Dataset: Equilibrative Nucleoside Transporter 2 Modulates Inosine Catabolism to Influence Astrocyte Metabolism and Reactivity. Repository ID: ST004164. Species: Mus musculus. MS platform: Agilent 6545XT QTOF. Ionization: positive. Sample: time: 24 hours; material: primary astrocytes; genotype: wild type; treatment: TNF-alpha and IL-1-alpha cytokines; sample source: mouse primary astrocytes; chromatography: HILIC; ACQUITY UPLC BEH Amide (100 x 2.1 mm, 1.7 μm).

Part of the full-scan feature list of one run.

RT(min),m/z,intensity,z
4.03,282.839,1.0e3,-
4.03,444.767,3.6e2,-
4.03,153.138,3.0e2,-
4.03,340.802,2.7e2,-
4.04,130.050,1.2e3,-
4.05,420.750,7.6e2,-
4.05,98.975,5.6e2,-
4.05,300.812,3.1e2,-
4.06,86.060,6.9e2,-
4.06,385.127,5.4e2,-
4.06,422.749,3.5e2,-
4.06,93.070,3.1e2,-
4.07,186.197,3.2e2,-
4.07,460.743,3.2e2,-
4.10,286.212,2.9e2,-
4.11,101.060,8.4e2,-
4.13,794.294,9.2e2,-
4.13,71.073,5.2e2,-
4.13,268.878,4.4e2,-
4.13,207.206,3.7e2,-
4.13,232.920,3.5e2,-
4.13,258.973,2.8e2,-
4.14,214.948,1.2e3,-
4.14,252.904,6.2e2,-
4.14,240.099,5.8e2,-
4.14,80.974,4.8e2,-
4.15,322.061,1.3e3,-
4.15,404.130,1.1e3,-
4.15,199.036,1.0e3,-
4.15,283.109,7.6e2,-
4.15,523.197,7.3e2,-
4.15,321.066,4.2e2,-
4.15,561.153,3.7e2,-
4.15,370.244,3.6e2,-
4.16,399.042,9.4e2,-
4.16,384.064,7.1e2,-
4.16,386.119,4.8e2,-
4.16,426.111,4.6e2,-
4.16,306.088,4.0e2,-
4.16,403.133,2.5e2,-
4.17,361.086,7.1e2,-
4.17,441.089,4.2e2,-
4.18,448.073,5.0e2,-
4.19,228.927,6.3e2,-
4.19,56.049,3.5e2,-
4.20,244.901,6.0e2,-
4.20,200.912,3.9e2,-
4.20,86.061,2.3e2,-
4.21,276.191,1.1e3,-
4.22,102.091,4.1e2,-
4.22,140.126,3.7e2,-
4.22,82.914,3.6e2,-
4.23,540.106,5.6e2,-
4.23,100.075,5.5e2,-
4.23,269.232,5.1e2,-
4.23,261.053,2.7e2,-
4.25,560.089,5.3e2,-
4.25,210.196,3.6e2,-
4.25,322.830,3.5e2,-
4.25,463.315,2.7e2,-
4.26,195.002,6.7e2,-
4.27,291.974,7.6e2,-
4.27,556.216,5.0e2,-
4.27,276.000,5.3e2,-
4.27,238.044,3.5e2,-
4.27,252.904,3.4e2,-
4.27,476.716,3.4e2,-
4.28,227.186,4.7e2,-
4.28,253.201,3.0e2,-
4.29,186.196,4.0e2,-
4.29,77.038,3.0e2,-
4.31,298.813,1.2e3,-
4.31,370.752,4.2e2,-
4.31,452.697,3.0e2,-
4.32,165.054,4.5e2,-
4.32,322.105,4.0e2,-
4.32,314.786,5.2e2,-
4.32,125.071,3.1e2,-
4.32,356.776,2.7e2,-
4.32,300.811,2.6e2,-
4.35,405.208,1.2e3,-
4.36,354.778,9.5e2,-
4.36,588.188,7.6e2,-
4.36,436.724,7.4e2,-
4.38,422.749,3.1e2,-
4.39,121.064,3.2e2,-
4.41,143.154,5.9e2,-
4.42,381.078,9.0e2,-
4.42,210.196,2.7e2,-
4.44,165.054,4.4e2,-
4.44,204.225,3.4e2,-
4.45,259.184,3.1e2,-
4.45,91.054,2.4e2,-
4.46,483.036,7.6e2,-
4.46,172.181,7.2e2,-
4.46,392.057,5.4e2,-
4.46,95.086,3.3e2,-
4.47,499.009,8.9e2,-
4.47,348.068,7.5e2,-
4.47,219.025,5.9e2,-
